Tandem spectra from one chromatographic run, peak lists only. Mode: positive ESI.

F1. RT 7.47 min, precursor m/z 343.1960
moz 324.3541 | rel 6; moz 315.8846 | rel 5; moz 227.1653 | rel 6; moz 225.0815 | rel 6; moz 214.0437 | rel 6; moz 209.9361 | rel 5; moz 205.1244 | rel 6; moz 189.0014 | rel 5; moz 165.0835 | rel 7; moz 164.0766 | rel 18; moz 163.0746 | rel 100; moz 134.8820 | rel 8; moz 106.0402 | rel 11; moz 105.0326 | rel 52

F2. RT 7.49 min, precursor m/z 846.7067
moz 844.1064 | rel 11; moz 830.5981 | rel 13; moz 814.5782 | rel 9; moz 543.9550 | rel 10; moz 365.1474 | rel 11; moz 285.2686 | rel 14; moz 284.2688 | rel 21; moz 283.2640 | rel 100; moz 269.1266 | rel 9; moz 263.2651 | rel 9; moz 255.2272 | rel 11; moz 175.1371 | rel 9; moz 159.1110 | rel 10; moz 119.0814 | rel 9

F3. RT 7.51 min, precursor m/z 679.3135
moz 367.1384 | rel 7; moz 366.1378 | rel 29; moz 365.1360 | rel 100; moz 365.0664 | rel 4; moz 339.1083 | rel 8; moz 338.1056 | rel 11; moz 337.1057 | rel 61; moz 275.0525 | rel 3

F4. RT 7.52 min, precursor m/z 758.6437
moz 757.0245 | rel 4; moz 756.5616 | rel 4; moz 756.5160 | rel 8; moz 742.5318 | rel 9; moz 741.5370 | rel 13; moz 697.5395 | rel 4; moz 565.4561 | rel 4; moz 365.1344 | rel 4; moz 284.2671 | rel 16; moz 283.2626 | rel 100; moz 232.1274 | rel 4; moz 214.1541 | rel 4; moz 184.0711 | rel 5; moz 133.0809 | rel 4

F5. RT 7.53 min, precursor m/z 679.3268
moz 367.1400 | rel 4; moz 366.1391 | rel 19; moz 365.1359 | rel 100; moz 338.1077 | rel 15; moz 337.1049 | rel 42

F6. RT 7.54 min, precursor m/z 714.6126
moz 698.5110 | rel 9; moz 697.5089 | rel 18; moz 398.2245 | rel 3; moz 371.3117 | rel 3; moz 299.2409 | rel 3; moz 290.7310 | rel 3; moz 285.2702 | rel 6; moz 284.2662 | rel 26; moz 283.2631 | rel 100; moz 199.0479 | rel 3; moz 173.1509 | rel 5; moz 133.0867 | rel 8; moz 115.1111 | rel 6; moz 89.0591 | rel 3

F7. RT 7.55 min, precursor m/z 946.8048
moz 943.5248 | rel 57; moz 646.7714 | rel 49; moz 607.4484 | rel 49; moz 515.8382 | rel 55; moz 337.0975 | rel 72; moz 292.2028 | rel 53; moz 273.1960 | rel 47; moz 269.7172 | rel 53; moz 216.1781 | rel 45; moz 215.1644 | rel 81; moz 193.1291 | rel 47; moz 174.1333 | rel 55; moz 158.1019 | rel 45; moz 157.1218 | rel 100

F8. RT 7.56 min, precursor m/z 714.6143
moz 699.5093 | rel 6; moz 698.5159 | rel 11; moz 697.5078 | rel 29; moz 415.3437 | rel 5; moz 400.4256 | rel 5; moz 377.1968 | rel 9; moz 309.1908 | rel 5; moz 285.2709 | rel 10; moz 284.2650 | rel 23; moz 283.2624 | rel 100; moz 233.1696 | rel 6; moz 221.1369 | rel 6; moz 177.1116 | rel 8; moz 133.0861 | rel 6

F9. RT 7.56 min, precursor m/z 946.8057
moz 943.6522 | rel 81; moz 943.0381 | rel 65; moz 930.6889 | rel 70; moz 929.6705 | rel 76; moz 910.6266 | rel 65; moz 825.3153 | rel 70; moz 668.6602 | rel 76; moz 540.0438 | rel 62; moz 364.8309 | rel 62; moz 319.1900 | rel 65; moz 309.2756 | rel 100; moz 157.1216 | rel 81; moz 133.1030 | rel 68; moz 115.0751 | rel 62

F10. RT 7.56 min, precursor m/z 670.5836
moz 654.4915 | rel 11; moz 653.4833 | rel 13; moz 365.1324 | rel 6; moz 327.2888 | rel 4; moz 284.2655 | rel 29; moz 283.2633 | rel 100; moz 179.1326 | rel 3; moz 177.1116 | rel 7

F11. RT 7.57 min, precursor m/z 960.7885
moz 944.6603 | rel 26; moz 943.6561 | rel 22; moz 705.4808 | rel 15; moz 646.4883 | rel 16; moz 629.4050 | rel 18; moz 618.9245 | rel 15; moz 612.6243 | rel 19; moz 311.2916 | rel 15; moz 310.2785 | rel 28; moz 309.8465 | rel 18; moz 309.2790 | rel 100; moz 141.0892 | rel 17; moz 131.0853 | rel 16; moz 119.9442 | rel 15

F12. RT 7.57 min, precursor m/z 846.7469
moz 843.6219 | rel 54; moz 829.6249 | rel 100; moz 365.1291 | rel 63; moz 345.8685 | rel 50; moz 337.1024 | rel 89; moz 257.1715 | rel 48; moz 233.1798 | rel 78; moz 233.1160 | rel 48; moz 231.1929 | rel 76; moz 201.1657 | rel 57; moz 198.8881 | rel 52; moz 175.1304 | rel 57; moz 173.1528 | rel 48; moz 115.1097 | rel 48

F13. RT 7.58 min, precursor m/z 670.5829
moz 654.4841 | rel 7; moz 653.4810 | rel 26; moz 415.3361 | rel 5; moz 285.2672 | rel 3; moz 284.2649 | rel 33; moz 283.2634 | rel 100; moz 221.1427 | rel 6; moz 177.1127 | rel 6; moz 163.0750 | rel 3; moz 133.0847 | rel 3

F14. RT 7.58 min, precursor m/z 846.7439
moz 844.0974 | rel 38; moz 843.6025 | rel 39; moz 829.6248 | rel 56; moz 617.1155 | rel 44; moz 531.4062 | rel 38; moz 530.3710 | rel 38; moz 373.1680 | rel 44; moz 320.1818 | rel 39; moz 290.2397 | rel 41; moz 289.2335 | rel 57; moz 232.1985 | rel 38; moz 231.1915 | rel 100; moz 186.1234 | rel 38; moz 173.1511 | rel 48

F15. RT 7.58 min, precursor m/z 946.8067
moz 944.6951 | rel 54; moz 944.5651 | rel 42; moz 930.6757 | rel 43; moz 909.6208 | rel 43; moz 805.0392 | rel 37; moz 467.5132 | rel 35; moz 331.2401 | rel 37; moz 319.2043 | rel 40; moz 293.2110 | rel 35; moz 269.1950 | rel 54; moz 233.1676 | rel 40; moz 217.1732 | rel 38; moz 157.1217 | rel 100; moz 118.0746 | rel 38

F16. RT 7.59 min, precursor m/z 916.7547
moz 914.6568 | rel 11; moz 805.5808 | rel 12; moz 789.9915 | rel 26; moz 677.9703 | rel 21; moz 635.9612 | rel 12; moz 565.9542 | rel 25; moz 310.2877 | rel 18; moz 309.2774 | rel 100; moz 247.9364 | rel 11; moz 236.9583 | rel 12; moz 177.0895 | rel 11; moz 121.1018 | rel 14; moz 107.0543 | rel 13; moz 95.0860 | rel 15

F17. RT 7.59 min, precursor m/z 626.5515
moz 611.4527 | rel 4; moz 610.4628 | rel 13; moz 609.4575 | rel 24; moz 545.3997 | rel 4; moz 285.2710 | rel 4; moz 284.2660 | rel 21; moz 283.2625 | rel 100; moz 177.1122 | rel 5; moz 133.0889 | rel 3

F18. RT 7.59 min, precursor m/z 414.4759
moz 398.4271 | rel 9; moz 397.4231 | rel 27; moz 396.4187 | rel 100; moz 394.4058 | rel 7; moz 379.4126 | rel 12; moz 378.4080 | rel 5; moz 368.3941 | rel 5; moz 366.4028 | rel 4; moz 352.3944 | rel 5; moz 269.8217 | rel 4; moz 249.8434 | rel 5; moz 149.0580 | rel 4; moz 108.0915 | rel 4; moz 95.0907 | rel 5

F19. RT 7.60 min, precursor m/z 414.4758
moz 398.4232 | rel 8; moz 397.4237 | rel 29; moz 396.4199 | rel 100; moz 394.3992 | rel 4; moz 379.4115 | rel 3; moz 378.4106 | rel 7; moz 366.4111 | rel 4; moz 95.0860 | rel 4

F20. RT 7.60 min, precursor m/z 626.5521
moz 611.4673 | rel 4; moz 610.4624 | rel 12; moz 609.4559 | rel 23; moz 285.2724 | rel 4; moz 284.2685 | rel 13; moz 283.2631 | rel 100; moz 133.0853 | rel 5

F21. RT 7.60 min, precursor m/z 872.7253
moz 856.5651 | rel 17; moz 855.6094 | rel 9; moz 855.3707 | rel 8; moz 750.1500 | rel 8; moz 681.4503 | rel 11; moz 419.2165 | rel 8; moz 340.9609 | rel 8; moz 334.9485 | rel 11; moz 310.2785 | rel 32; moz 309.2790 | rel 100; moz 283.2524 | rel 9; moz 205.1130 | rel 8; moz 155.1039 | rel 8; moz 133.0993 | rel 8

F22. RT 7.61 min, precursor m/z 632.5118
moz 629.1607 | rel 76; moz 613.4710 | rel 72; moz 439.2504 | rel 100; moz 356.0776 | rel 72; moz 340.6930 | rel 76; moz 338.1071 | rel 72; moz 333.1643 | rel 69; moz 310.2386 | rel 76; moz 233.1737 | rel 72; moz 164.1587 | rel 72; moz 151.1088 | rel 83; moz 147.1007 | rel 100; moz 147.0766 | rel 76; moz 119.0857 | rel 69

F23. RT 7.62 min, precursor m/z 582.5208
moz 566.4321 | rel 8; moz 565.4318 | rel 20; moz 415.3415 | rel 4; moz 327.1978 | rel 3; moz 285.2722 | rel 5; moz 284.2660 | rel 25; moz 283.2636 | rel 100; moz 133.0858 | rel 7

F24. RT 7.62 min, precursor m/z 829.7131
moz 811.5730 | rel 8; moz 405.3158 | rel 8; moz 367.2658 | rel 9; moz 310.2824 | rel 12; moz 309.2787 | rel 36; moz 289.2378 | rel 10; moz 233.1748 | rel 13; moz 232.1985 | rel 10; moz 231.1963 | rel 42; moz 175.1298 | rel 15; moz 174.1564 | rel 14; moz 173.1539 | rel 100; moz 117.0912 | rel 14; moz 115.1123 | rel 35

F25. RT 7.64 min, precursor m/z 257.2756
moz 215.2000 | rel 66; moz 187.1690 | rel 39; moz 177.1654 | rel 29; moz 163.1447 | rel 29; moz 163.0758 | rel 66; moz 149.1322 | rel 49; moz 145.1214 | rel 100; moz 125.0966 | rel 38; moz 121.1025 | rel 39; moz 117.0909 | rel 62; moz 109.1005 | rel 39; moz 105.0336 | rel 30; moz 103.0741 | rel 98; moz 97.1020 | rel 45

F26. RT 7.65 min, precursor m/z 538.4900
moz 523.4126 | rel 3; moz 522.4121 | rel 12; moz 521.4061 | rel 21; moz 285.2695 | rel 4; moz 284.2687 | rel 19; moz 283.2630 | rel 100; moz 177.1086 | rel 4; moz 121.1011 | rel 4

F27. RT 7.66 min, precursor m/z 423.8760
moz 405.3159 | rel 23; moz 291.2128 | rel 19; moz 289.2392 | rel 18; moz 243.1753 | rel 44; moz 241.2075 | rel 18; moz 234.1794 | rel 19; moz 231.1964 | rel 30; moz 214.1525 | rel 17; moz 185.1340 | rel 22; moz 175.1317 | rel 25; moz 174.1532 | rel 27; moz 173.1520 | rel 100; moz 117.0897 | rel 27; moz 115.1120 | rel 31

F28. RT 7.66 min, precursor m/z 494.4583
moz 479.3864 | rel 4; moz 478.3911 | rel 5; moz 477.3769 | rel 11; moz 467.1265 | rel 5; moz 455.2825 | rel 5; moz 379.0520 | rel 6; moz 285.2753 | rel 7; moz 284.2661 | rel 29; moz 284.1883 | rel 4; moz 283.2627 | rel 100; moz 217.1234 | rel 4; moz 188.1033 | rel 5; moz 182.9446 | rel 5; moz 105.0743 | rel 4

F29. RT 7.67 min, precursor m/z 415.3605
moz 397.4225 | rel 35; moz 396.4202 | rel 100; moz 379.4107 | rel 18; moz 378.4113 | rel 23; moz 366.4087 | rel 31; moz 349.2584 | rel 20; moz 291.2166 | rel 32; moz 233.1742 | rel 81; moz 203.1604 | rel 13; moz 176.1353 | rel 14; moz 175.1333 | rel 95; moz 173.1537 | rel 65; moz 117.0910 | rel 83; moz 115.1108 | rel 69

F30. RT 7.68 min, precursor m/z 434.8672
moz 433.3481 | rel 28; moz 426.8070 | rel 77; moz 426.3072 | rel 100; moz 424.3273 | rel 42; moz 423.8264 | rel 37; moz 301.2141 | rel 26; moz 289.2391 | rel 32; moz 283.2616 | rel 69; moz 272.1974 | rel 28; moz 243.1757 | rel 42; moz 231.1965 | rel 26; moz 214.1525 | rel 45; moz 173.1535 | rel 71; moz 115.1111 | rel 42

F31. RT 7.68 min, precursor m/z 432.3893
moz 426.8074 | rel 94; moz 426.3057 | rel 100; moz 424.3273 | rel 49; moz 423.8267 | rel 63; moz 347.1773 | rel 38; moz 284.2639 | rel 27; moz 283.2581 | rel 42; moz 270.2267 | rel 27; moz 243.1774 | rel 32; moz 214.1551 | rel 60; moz 212.1773 | rel 35; moz 203.1123 | rel 40; moz 173.1532 | rel 75; moz 115.1096 | rel 74

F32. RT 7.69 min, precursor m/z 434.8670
moz 426.8079 | rel 45; moz 426.3076 | rel 100; moz 424.3271 | rel 21; moz 423.8333 | rel 21; moz 298.7462 | rel 25; moz 272.1969 | rel 32; moz 269.7204 | rel 25; moz 243.1754 | rel 46; moz 233.1771 | rel 35; moz 231.1987 | rel 29; moz 215.1256 | rel 21; moz 214.1578 | rel 28; moz 173.1516 | rel 70; moz 115.1126 | rel 39

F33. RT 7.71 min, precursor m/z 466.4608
moz 451.3869 | rel 8; moz 450.3882 | rel 21; moz 449.3831 | rel 100; moz 434.7916 | rel 9; moz 421.3472 | rel 6; moz 299.2948 | rel 12; moz 240.1518 | rel 6; moz 239.1479 | rel 18; moz 221.1335 | rel 6; moz 211.2388 | rel 6; moz 177.1098 | rel 13; moz 155.1806 | rel 7; moz 134.0875 | rel 6; moz 133.0850 | rel 14

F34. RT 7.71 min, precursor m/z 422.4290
moz 406.3601 | rel 16; moz 405.3582 | rel 100; moz 379.2570 | rel 7; moz 377.3388 | rel 10; moz 233.1731 | rel 7; moz 196.1267 | rel 9; moz 195.1241 | rel 41; moz 177.1144 | rel 14; moz 173.1520 | rel 9; moz 134.0957 | rel 7; moz 133.0863 | rel 17; moz 117.0857 | rel 10; moz 109.1026 | rel 7; moz 107.0707 | rel 10

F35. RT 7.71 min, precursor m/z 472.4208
moz 469.3265 | rel 57; moz 459.3597 | rel 67; moz 454.3300 | rel 100; moz 453.3351 | rel 60; moz 290.7310 | rel 55; moz 271.2573 | rel 70; moz 257.1906 | rel 60; moz 177.0921 | rel 57; moz 165.1255 | rel 55; moz 165.0897 | rel 60; moz 143.0846 | rel 60; moz 133.1131 | rel 60; moz 119.0878 | rel 60; moz 117.0076 | rel 60

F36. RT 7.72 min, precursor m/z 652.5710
moz 650.4271 | rel 9; moz 635.4750 | rel 8; moz 530.3342 | rel 4; moz 441.3571 | rel 3; moz 342.2028 | rel 4; moz 338.1084 | rel 28; moz 337.2082 | rel 3; moz 337.1041 | rel 100; moz 331.9025 | rel 3; moz 310.2773 | rel 5; moz 309.2815 | rel 14; moz 309.1678 | rel 6; moz 267.1731 | rel 3; moz 199.1376 | rel 4

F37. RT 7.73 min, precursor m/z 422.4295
moz 407.3669 | rel 8; moz 406.3616 | rel 31; moz 405.3575 | rel 100; moz 375.3258 | rel 4; moz 361.3235 | rel 4; moz 337.1034 | rel 4; moz 299.2918 | rel 4; moz 196.1271 | rel 7; moz 195.1222 | rel 58; moz 177.1112 | rel 6; moz 175.1305 | rel 4; moz 151.0952 | rel 5; moz 133.0858 | rel 23; moz 107.0687 | rel 4

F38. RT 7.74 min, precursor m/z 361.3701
moz 343.2630 | rel 3; moz 334.2576 | rel 3; moz 192.0889 | rel 4; moz 164.0781 | rel 9; moz 163.0748 | rel 100; moz 152.0978 | rel 5; moz 151.0959 | rel 8; moz 134.0876 | rel 4; moz 133.0870 | rel 5; moz 106.0375 | rel 5; moz 105.0334 | rel 33

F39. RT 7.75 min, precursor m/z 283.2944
moz 265.2525 | rel 61; moz 247.2428 | rel 100; moz 191.1799 | rel 41; moz 177.1623 | rel 70; moz 167.1439 | rel 36; moz 163.1462 | rel 41; moz 153.1279 | rel 76; moz 150.1376 | rel 33; moz 149.1314 | rel 59; moz 139.1121 | rel 48; moz 135.1157 | rel 44; moz 121.0999 | rel 44; moz 111.1180 | rel 32; moz 109.1022 | rel 39

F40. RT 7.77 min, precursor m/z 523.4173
moz 521.3429 | rel 93; moz 521.2070 | rel 100; moz 503.4040 | rel 55; moz 442.2219 | rel 62; moz 415.2647 | rel 62; moz 389.8968 | rel 57; moz 365.2485 | rel 60; moz 364.1475 | rel 57; moz 361.2320 | rel 52; moz 316.2873 | rel 55; moz 207.1395 | rel 60; moz 156.9913 | rel 50; moz 151.1087 | rel 60; moz 150.9816 | rel 60

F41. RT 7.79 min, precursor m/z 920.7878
moz 790.9924 | rel 19; moz 789.9870 | rel 50; moz 678.9827 | rel 23; moz 677.9794 | rel 100; moz 657.9677 | rel 20; moz 566.9769 | rel 21; moz 565.9640 | rel 63; moz 545.9530 | rel 31; moz 525.9511 | rel 19; moz 462.0012 | rel 22; moz 453.9515 | rel 35; moz 433.9412 | rel 27; moz 337.0987 | rel 18; moz 321.9264 | rel 61

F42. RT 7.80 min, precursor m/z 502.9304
moz 483.3684 | rel 64; moz 349.2747 | rel 19; moz 314.2786 | rel 22; moz 313.2759 | rel 89; moz 273.1964 | rel 17; moz 255.1604 | rel 16; moz 245.1355 | rel 100; moz 228.1277 | rel 19; moz 227.1294 | rel 48; moz 215.1629 | rel 15; moz 171.1085 | rel 14; moz 157.1266 | rel 26; moz 125.0964 | rel 17; moz 97.1020 | rel 22

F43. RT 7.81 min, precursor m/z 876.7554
moz 874.5079 | rel 55; moz 861.6536 | rel 100; moz 860.6414 | rel 90; moz 859.6356 | rel 71; moz 696.6210 | rel 55; moz 684.3127 | rel 76; moz 467.3412 | rel 55; moz 356.2839 | rel 55; moz 345.9127 | rel 63; moz 266.2801 | rel 55; moz 231.1863 | rel 74; moz 196.1218 | rel 55; moz 137.1286 | rel 53; moz 133.0846 | rel 92

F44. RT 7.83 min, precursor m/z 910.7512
moz 908.6952 | rel 18; moz 907.6934 | rel 73; moz 906.6981 | rel 100; moz 900.3718 | rel 15; moz 737.4993 | rel 15; moz 621.4111 | rel 22; moz 521.3436 | rel 15; moz 414.4387 | rel 18; moz 365.1498 | rel 13; moz 283.2627 | rel 26; moz 232.2001 | rel 14; moz 231.1969 | rel 17; moz 173.1482 | rel 14; moz 135.1221 | rel 13

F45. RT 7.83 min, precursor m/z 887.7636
moz 640.4763 | rel 7; moz 425.3175 | rel 8; moz 405.3093 | rel 9; moz 365.1232 | rel 9; moz 349.2672 | rel 10; moz 291.2143 | rel 10; moz 289.2363 | rel 23; moz 232.1936 | rel 10; moz 231.1942 | rel 46; moz 174.1572 | rel 19; moz 173.1534 | rel 100; moz 117.0900 | rel 10; moz 115.1130 | rel 19; moz 115.0769 | rel 8

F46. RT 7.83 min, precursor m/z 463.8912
moz 456.3244 | rel 15; moz 455.8305 | rel 19; moz 455.3306 | rel 100; moz 453.8524 | rel 15; moz 453.3554 | rel 29; moz 452.8512 | rel 26; moz 301.2146 | rel 19; moz 289.2372 | rel 22; moz 272.1912 | rel 21; moz 243.1745 | rel 26; moz 231.1939 | rel 16; moz 214.1533 | rel 32; moz 173.1537 | rel 28; moz 115.1091 | rel 27

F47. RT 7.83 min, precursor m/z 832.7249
moz 817.5960 | rel 35; moz 816.6065 | rel 50; moz 815.6154 | rel 70; moz 524.3759 | rel 37; moz 523.3655 | rel 100; moz 521.3403 | rel 36; moz 358.3421 | rel 37; moz 298.7387 | rel 37; moz 221.1409 | rel 34; moz 175.1356 | rel 68; moz 173.1526 | rel 68; moz 133.0853 | rel 42; moz 117.0930 | rel 52; moz 115.1106 | rel 42

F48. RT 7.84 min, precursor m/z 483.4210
moz 481.3723 | rel 72; moz 480.3906 | rel 87; moz 465.3811 | rel 49; moz 445.3592 | rel 48; moz 436.3744 | rel 59; moz 435.3690 | rel 73; moz 354.7132 | rel 35; moz 239.2346 | rel 58; moz 227.1266 | rel 100; moz 189.1089 | rel 48; moz 171.1054 | rel 34; moz 141.1104 | rel 49; moz 126.0984 | rel 34; moz 110.1038 | rel 32

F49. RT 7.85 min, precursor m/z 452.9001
moz 291.2185 | rel 34; moz 289.2392 | rel 37; moz 272.1965 | rel 22; moz 269.7180 | rel 40; moz 243.1739 | rel 40; moz 241.1985 | rel 21; moz 233.1742 | rel 40; moz 231.1912 | rel 74; moz 214.1560 | rel 25; moz 185.1366 | rel 26; moz 175.1333 | rel 24; moz 173.1527 | rel 100; moz 117.0906 | rel 43; moz 115.1119 | rel 66

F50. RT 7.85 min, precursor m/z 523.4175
moz 521.3854 | rel 80; moz 489.3512 | rel 87; moz 485.3693 | rel 97; moz 433.3036 | rel 97; moz 339.2967 | rel 67; moz 315.2888 | rel 100; moz 261.2527 | rel 70; moz 229.1293 | rel 83; moz 227.1365 | rel 77; moz 227.0304 | rel 67; moz 215.1241 | rel 73; moz 197.2232 | rel 73; moz 179.0980 | rel 70; moz 147.1103 | rel 63

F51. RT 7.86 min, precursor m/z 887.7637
moz 347.2790 | rel 6; moz 291.2158 | rel 6; moz 290.2411 | rel 3; moz 289.2380 | rel 17; moz 249.2065 | rel 4; moz 233.1740 | rel 8; moz 232.1991 | rel 9; moz 231.1944 | rel 51; moz 217.1799 | rel 4; moz 175.1338 | rel 15; moz 174.1563 | rel 13; moz 173.1538 | rel 100; moz 117.0914 | rel 11; moz 115.1119 | rel 22

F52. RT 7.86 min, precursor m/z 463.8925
moz 456.3299 | rel 17; moz 455.8307 | rel 71; moz 455.3281 | rel 100; moz 453.3516 | rel 29; moz 452.8493 | rel 32; moz 301.2171 | rel 14; moz 289.2367 | rel 15; moz 272.1973 | rel 20; moz 243.1756 | rel 38; moz 231.1952 | rel 17; moz 214.1550 | rel 42; moz 185.1345 | rel 15; moz 173.1537 | rel 54; moz 115.1122 | rel 26

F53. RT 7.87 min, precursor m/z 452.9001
moz 405.3175 | rel 14; moz 301.2136 | rel 15; moz 289.2363 | rel 19; moz 272.1992 | rel 17; moz 269.7179 | rel 16; moz 243.1752 | rel 23; moz 233.1744 | rel 22; moz 231.1952 | rel 31; moz 214.1550 | rel 43; moz 185.1325 | rel 21; moz 175.1350 | rel 14; moz 173.1527 | rel 100; moz 117.0903 | rel 20; moz 115.1115 | rel 56

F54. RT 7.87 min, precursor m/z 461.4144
moz 455.8288 | rel 63; moz 455.3295 | rel 100; moz 453.3516 | rel 42; moz 452.8493 | rel 88; moz 301.2168 | rel 16; moz 272.1960 | rel 24; moz 269.7180 | rel 24; moz 243.1765 | rel 42; moz 231.1940 | rel 40; moz 214.1561 | rel 56; moz 185.1330 | rel 20; moz 173.1532 | rel 64; moz 117.0905 | rel 17; moz 115.1109 | rel 29

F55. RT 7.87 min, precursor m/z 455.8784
moz 452.8455 | rel 18; moz 429.2831 | rel 26; moz 301.2185 | rel 25; moz 289.2370 | rel 31; moz 272.1992 | rel 36; moz 243.1749 | rel 33; moz 233.1735 | rel 27; moz 231.1958 | rel 33; moz 214.1556 | rel 70; moz 185.1338 | rel 32; moz 175.1334 | rel 24; moz 173.1526 | rel 100; moz 117.0911 | rel 25; moz 115.1112 | rel 47

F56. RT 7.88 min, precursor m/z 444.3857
moz 407.2988 | rel 22; moz 349.2582 | rel 27; moz 309.2271 | rel 14; moz 292.2158 | rel 19; moz 291.2152 | rel 51; moz 234.1782 | rel 18; moz 233.1753 | rel 82; moz 231.1956 | rel 25; moz 203.1660 | rel 16; moz 175.1332 | rel 91; moz 174.1538 | rel 21; moz 173.1534 | rel 87; moz 117.0907 | rel 100; moz 115.1120 | rel 49

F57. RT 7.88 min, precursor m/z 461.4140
moz 455.8263 | rel 60; moz 455.3282 | rel 100; moz 453.8546 | rel 25; moz 453.3513 | rel 29; moz 452.8499 | rel 42; moz 301.2183 | rel 14; moz 272.1945 | rel 30; moz 243.1760 | rel 26; moz 233.1746 | rel 14; moz 231.1942 | rel 18; moz 214.1548 | rel 41; moz 173.1530 | rel 51; moz 117.0904 | rel 19; moz 115.1116 | rel 29

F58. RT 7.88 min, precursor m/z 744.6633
moz 728.5648 | rel 45; moz 727.5547 | rel 100; moz 397.2411 | rel 16; moz 347.2816 | rel 13; moz 309.2231 | rel 14; moz 289.2357 | rel 23; moz 269.7156 | rel 25; moz 243.1756 | rel 15; moz 231.1930 | rel 27; moz 214.1558 | rel 14; moz 177.1130 | rel 27; moz 175.0921 | rel 18; moz 173.1538 | rel 61; moz 133.0855 | rel 24

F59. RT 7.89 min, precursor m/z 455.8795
moz 453.8581 | rel 17; moz 453.3557 | rel 20; moz 289.2375 | rel 17; moz 272.1954 | rel 16; moz 243.1749 | rel 39; moz 233.1735 | rel 31; moz 231.1953 | rel 54; moz 214.1546 | rel 63; moz 185.1332 | rel 28; moz 175.1323 | rel 22; moz 174.1561 | rel 20; moz 173.1534 | rel 100; moz 117.0916 | rel 22; moz 115.1103 | rel 48

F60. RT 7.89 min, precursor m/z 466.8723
moz 464.8396 | rel 58; moz 464.3450 | rel 52; moz 463.8346 | rel 71; moz 456.3315 | rel 86; moz 455.8298 | rel 94; moz 455.3276 | rel 100; moz 272.6967 | rel 35; moz 272.1959 | rel 45; moz 243.1754 | rel 42; moz 231.1946 | rel 39; moz 214.1541 | rel 80; moz 185.1331 | rel 36; moz 173.1526 | rel 95; moz 115.1113 | rel 53

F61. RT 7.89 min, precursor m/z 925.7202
moz 924.0248 | rel 23; moz 923.0158 | rel 60; moz 922.0161 | rel 100; moz 791.0083 | rel 37; moz 789.9899 | rel 30; moz 678.9792 | rel 18; moz 677.9850 | rel 14; moz 657.9645 | rel 12; moz 565.9698 | rel 22; moz 454.9462 | rel 15; moz 433.9308 | rel 18; moz 321.9324 | rel 14; moz 250.9137 | rel 12; moz 247.9360 | rel 12

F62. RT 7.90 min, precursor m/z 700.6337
moz 698.6674 | rel 8; moz 685.5443 | rel 10; moz 684.5360 | rel 37; moz 683.5298 | rel 100; moz 595.4731 | rel 9; moz 459.2691 | rel 9; moz 445.3927 | rel 9; moz 357.3315 | rel 18; moz 313.3138 | rel 13; moz 265.1639 | rel 9; moz 221.1344 | rel 9; moz 177.1111 | rel 24; moz 141.1635 | rel 9; moz 133.0871 | rel 22

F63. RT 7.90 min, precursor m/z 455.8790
moz 453.3508 | rel 20; moz 452.8492 | rel 24; moz 272.1971 | rel 37; moz 243.1762 | rel 50; moz 241.2012 | rel 16; moz 233.1758 | rel 35; moz 232.1985 | rel 24; moz 231.1964 | rel 61; moz 214.1557 | rel 66; moz 185.1344 | rel 25; moz 175.1330 | rel 23; moz 173.1533 | rel 100; moz 117.0911 | rel 23; moz 115.1115 | rel 58

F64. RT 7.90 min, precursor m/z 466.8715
moz 465.3448 | rel 30; moz 464.8476 | rel 36; moz 464.3459 | rel 54; moz 463.8441 | rel 45; moz 456.3308 | rel 82; moz 455.8283 | rel 93; moz 455.3284 | rel 100; moz 272.7018 | rel 31; moz 272.1958 | rel 36; moz 243.1765 | rel 31; moz 214.1563 | rel 42; moz 185.1376 | rel 49; moz 173.1539 | rel 64; moz 115.1118 | rel 49

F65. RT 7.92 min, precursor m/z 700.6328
moz 684.5331 | rel 55; moz 683.5346 | rel 100; moz 459.2816 | rel 11; moz 397.2306 | rel 10; moz 357.3389 | rel 9; moz 343.1424 | rel 12; moz 313.3107 | rel 30; moz 309.1973 | rel 10; moz 265.1607 | rel 13; moz 222.1397 | rel 11; moz 221.1396 | rel 25; moz 184.0733 | rel 13; moz 163.0763 | rel 12; moz 133.0869 | rel 17

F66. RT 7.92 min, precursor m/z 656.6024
moz 641.5081 | rel 15; moz 640.5089 | rel 38; moz 639.5031 | rel 100; moz 415.2534 | rel 6; moz 357.3369 | rel 10; moz 354.2127 | rel 4; moz 313.3091 | rel 14; moz 309.1868 | rel 6; moz 265.1658 | rel 4; moz 225.2570 | rel 7; moz 221.1380 | rel 10; moz 177.1112 | rel 17; moz 133.0858 | rel 18; moz 117.0919 | rel 4

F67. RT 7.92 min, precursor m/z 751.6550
moz 749.5349 | rel 52; moz 744.0497 | rel 62; moz 743.5559 | rel 62; moz 743.0474 | rel 59; moz 575.3422 | rel 43; moz 369.2618 | rel 46; moz 365.1484 | rel 60; moz 250.2678 | rel 46; moz 233.1763 | rel 60; moz 231.1944 | rel 68; moz 173.1544 | rel 98; moz 117.0918 | rel 57; moz 115.1122 | rel 100; moz 80.9394 | rel 43

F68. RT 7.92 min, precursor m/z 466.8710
moz 465.3468 | rel 32; moz 464.8392 | rel 70; moz 464.3418 | rel 57; moz 463.8425 | rel 77; moz 456.8350 | rel 37; moz 456.3305 | rel 78; moz 455.8253 | rel 77; moz 455.3292 | rel 79; moz 330.2425 | rel 31; moz 272.6962 | rel 33; moz 243.1781 | rel 45; moz 214.1541 | rel 72; moz 173.1547 | rel 80; moz 115.1122 | rel 100

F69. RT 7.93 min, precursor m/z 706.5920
moz 703.5871 | rel 4; moz 699.4259 | rel 4; moz 439.3419 | rel 4; moz 427.2822 | rel 4; moz 366.1397 | rel 16; moz 365.1357 | rel 100; moz 363.6848 | rel 4; moz 336.1211 | rel 4; moz 263.1553 | rel 4; moz 243.0890 | rel 4; moz 184.0691 | rel 6; moz 164.0745 | rel 4; moz 163.0759 | rel 4; moz 105.0347 | rel 4

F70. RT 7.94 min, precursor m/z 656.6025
moz 641.5099 | rel 12; moz 640.5070 | rel 32; moz 639.5026 | rel 100; moz 416.2593 | rel 5; moz 415.2533 | rel 13; moz 357.3357 | rel 14; moz 313.3084 | rel 12; moz 309.1888 | rel 10; moz 265.1656 | rel 5; moz 221.1364 | rel 12; moz 177.1107 | rel 15; moz 161.1180 | rel 5; moz 133.0858 | rel 10; moz 117.0924 | rel 5

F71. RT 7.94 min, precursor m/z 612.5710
moz 597.4877 | rel 8; moz 596.4808 | rel 28; moz 595.4793 | rel 100; moz 507.4259 | rel 5; moz 371.2265 | rel 9; moz 357.3367 | rel 9; moz 327.2068 | rel 5; moz 313.3045 | rel 5; moz 283.1678 | rel 5; moz 265.1672 | rel 9; moz 221.1366 | rel 11; moz 177.1114 | rel 15; moz 133.0856 | rel 19; moz 131.0784 | rel 5

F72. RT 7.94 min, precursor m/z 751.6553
moz 749.6002 | rel 22; moz 749.5587 | rel 30; moz 743.5523 | rel 37; moz 743.0605 | rel 35; moz 405.3219 | rel 20; moz 337.1050 | rel 30; moz 311.2408 | rel 26; moz 233.1752 | rel 46; moz 231.1969 | rel 21; moz 174.1584 | rel 41; moz 173.1537 | rel 100; moz 117.0905 | rel 48; moz 115.1122 | rel 32; moz 115.0762 | rel 28

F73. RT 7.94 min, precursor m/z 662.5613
moz 662.5657 | rel 44; moz 660.4573 | rel 42; moz 659.5386 | rel 81; moz 642.2839 | rel 42; moz 563.3070 | rel 46; moz 407.3157 | rel 46; moz 365.1460 | rel 49; moz 284.2719 | rel 42; moz 270.7073 | rel 49; moz 259.1104 | rel 44; moz 203.1585 | rel 42; moz 177.1132 | rel 46; moz 175.1369 | rel 44; moz 145.1218 | rel 100

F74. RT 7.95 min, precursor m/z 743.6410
moz 734.5291 | rel 31; moz 676.0060 | rel 30; moz 482.3656 | rel 40; moz 357.7827 | rel 31; moz 356.7842 | rel 29; moz 298.7394 | rel 66; moz 291.2125 | rel 38; moz 270.2217 | rel 29; moz 233.1756 | rel 33; moz 231.1953 | rel 62; moz 173.1540 | rel 100; moz 159.1354 | rel 32; moz 117.0918 | rel 30; moz 115.1154 | rel 30

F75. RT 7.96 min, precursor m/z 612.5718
moz 597.4833 | rel 8; moz 596.4818 | rel 38; moz 595.4777 | rel 100; moz 372.2301 | rel 4; moz 371.2273 | rel 16; moz 357.3343 | rel 5; moz 353.2178 | rel 4; moz 313.3087 | rel 15; moz 309.1920 | rel 3; moz 283.1780 | rel 4; moz 265.1663 | rel 4; moz 221.1381 | rel 9; moz 177.1111 | rel 13; moz 133.0858 | rel 9

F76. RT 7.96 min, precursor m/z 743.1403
moz 405.3151 | rel 25; moz 366.2891 | rel 26; moz 357.2768 | rel 22; moz 356.7810 | rel 23; moz 327.7607 | rel 37; moz 301.7181 | rel 27; moz 289.2344 | rel 24; moz 269.7229 | rel 40; moz 233.1734 | rel 51; moz 231.1948 | rel 88; moz 175.1315 | rel 24; moz 173.1522 | rel 100; moz 117.0904 | rel 29; moz 115.1110 | rel 44

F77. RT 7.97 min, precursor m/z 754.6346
moz 753.0792 | rel 18; moz 752.5764 | rel 51; moz 752.0756 | rel 97; moz 751.5729 | rel 100; moz 743.5627 | rel 5; moz 743.0630 | rel 6; moz 427.3036 | rel 4; moz 337.1056 | rel 4; moz 298.7314 | rel 3; moz 233.1710 | rel 5; moz 231.1977 | rel 6; moz 173.1513 | rel 9; moz 117.0919 | rel 7; moz 115.1118 | rel 5

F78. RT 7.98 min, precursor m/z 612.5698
moz 597.4954 | rel 9; moz 596.4788 | rel 48; moz 595.4768 | rel 100; moz 423.3684 | rel 8; moz 371.2261 | rel 23; moz 313.3057 | rel 14; moz 310.1858 | rel 8; moz 265.1631 | rel 13; moz 221.1336 | rel 11; moz 177.1111 | rel 16; moz 133.0878 | rel 32; moz 123.1156 | rel 8; moz 118.0940 | rel 8; moz 111.0445 | rel 7

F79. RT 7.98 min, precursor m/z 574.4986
moz 572.4404 | rel 47; moz 571.5380 | rel 47; moz 571.4779 | rel 71; moz 554.4514 | rel 49; moz 542.9071 | rel 41; moz 515.3368 | rel 41; moz 489.0651 | rel 47; moz 365.1361 | rel 63; moz 360.3558 | rel 43; moz 358.3319 | rel 41; moz 337.1030 | rel 100; moz 286.9026 | rel 39; moz 276.2010 | rel 43; moz 261.1097 | rel 41

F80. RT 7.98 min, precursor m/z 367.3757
moz 365.1350 | rel 100; moz 243.0941 | rel 5; moz 241.1891 | rel 4; moz 159.1149 | rel 5; moz 145.1067 | rel 3; moz 119.0870 | rel 6; moz 111.1199 | rel 3; moz 105.0667 | rel 5

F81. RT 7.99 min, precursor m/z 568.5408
moz 553.4581 | rel 7; moz 552.4553 | rel 36; moz 551.4520 | rel 100; moz 507.4295 | rel 4; moz 357.3361 | rel 8; moz 327.2012 | rel 18; moz 313.3111 | rel 12; moz 269.2841 | rel 4; moz 265.1628 | rel 6; moz 239.1508 | rel 3; moz 221.1364 | rel 8; moz 177.1126 | rel 14; moz 133.0860 | rel 14

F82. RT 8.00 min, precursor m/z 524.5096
moz 509.4311 | rel 7; moz 508.4288 | rel 38; moz 507.4260 | rel 100; moz 357.3372 | rel 5; moz 313.3104 | rel 14; moz 284.1777 | rel 4; moz 283.1750 | rel 17; moz 225.2582 | rel 4; moz 221.1398 | rel 3; moz 177.1122 | rel 7; moz 133.0854 | rel 14

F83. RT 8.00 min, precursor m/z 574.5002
moz 571.5025 | rel 17; moz 538.4230 | rel 24; moz 389.2886 | rel 25; moz 388.2420 | rel 23; moz 365.1395 | rel 66; moz 338.1038 | rel 24; moz 337.1085 | rel 100; moz 313.2750 | rel 35; moz 261.1097 | rel 28; moz 173.1561 | rel 25; moz 131.1057 | rel 24; moz 117.0851 | rel 23

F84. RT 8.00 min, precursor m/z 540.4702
moz 538.4301 | rel 13; moz 537.3785 | rel 13; moz 534.3827 | rel 18; moz 532.4036 | rel 64; moz 531.9001 | rel 100; moz 390.2856 | rel 13; moz 377.7832 | rel 11; moz 369.2760 | rel 11; moz 293.2039 | rel 18; moz 261.1145 | rel 18; moz 248.0459 | rel 11; moz 206.1425 | rel 11; moz 157.1220 | rel 18; moz 117.0904 | rel 16

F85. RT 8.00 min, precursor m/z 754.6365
moz 753.0761 | rel 19; moz 752.5784 | rel 50; moz 752.0751 | rel 100; moz 751.5726 | rel 55; moz 743.0579 | rel 3; moz 482.3787 | rel 3; moz 387.2750 | rel 3; moz 289.2377 | rel 3; moz 233.1723 | rel 4; moz 231.1962 | rel 4; moz 173.1530 | rel 13; moz 117.0901 | rel 9; moz 115.1116 | rel 6; moz 115.0737 | rel 3

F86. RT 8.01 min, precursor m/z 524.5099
moz 509.4308 | rel 5; moz 508.4298 | rel 27; moz 507.4259 | rel 100; moz 357.3360 | rel 6; moz 313.3100 | rel 6; moz 283.1754 | rel 19; moz 221.1363 | rel 4; moz 177.1113 | rel 10; moz 133.0861 | rel 16

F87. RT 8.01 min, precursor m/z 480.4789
moz 465.4048 | rel 6; moz 464.4037 | rel 25; moz 463.3992 | rel 100; moz 313.3090 | rel 9; moz 239.1487 | rel 27; moz 177.1102 | rel 7; moz 133.0860 | rel 11

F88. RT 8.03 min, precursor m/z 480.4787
moz 465.4045 | rel 5; moz 464.4023 | rel 28; moz 463.4001 | rel 100; moz 357.3346 | rel 3; moz 313.3097 | rel 5; moz 240.1535 | rel 4; moz 239.1485 | rel 25; moz 177.1122 | rel 10; moz 133.0855 | rel 17

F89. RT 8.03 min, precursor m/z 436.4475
moz 421.3818 | rel 5; moz 420.3774 | rel 27; moz 419.3735 | rel 100; moz 313.3117 | rel 7; moz 196.1255 | rel 3; moz 195.1226 | rel 27; moz 177.1115 | rel 8; moz 133.0861 | rel 11

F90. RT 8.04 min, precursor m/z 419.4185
moz 403.3391 | rel 9; moz 357.3430 | rel 11; moz 313.3151 | rel 12; moz 196.1267 | rel 36; moz 195.1225 | rel 100; moz 183.2066 | rel 10; moz 177.1127 | rel 39; moz 169.1918 | rel 9; moz 141.1600 | rel 12; moz 135.1048 | rel 9; moz 133.0866 | rel 59; moz 111.1148 | rel 8; moz 107.0666 | rel 9; moz 89.0591 | rel 8

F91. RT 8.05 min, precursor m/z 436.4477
moz 421.3789 | rel 4; moz 420.3773 | rel 26; moz 419.3736 | rel 100; moz 313.3108 | rel 4; moz 196.1266 | rel 3; moz 195.1237 | rel 39; moz 177.1125 | rel 8; moz 133.0861 | rel 15

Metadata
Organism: Homo sapiens
Instrument: maXis
Study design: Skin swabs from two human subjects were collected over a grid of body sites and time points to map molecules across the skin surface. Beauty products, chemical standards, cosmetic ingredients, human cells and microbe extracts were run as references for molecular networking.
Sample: material: skin swab
Dataset: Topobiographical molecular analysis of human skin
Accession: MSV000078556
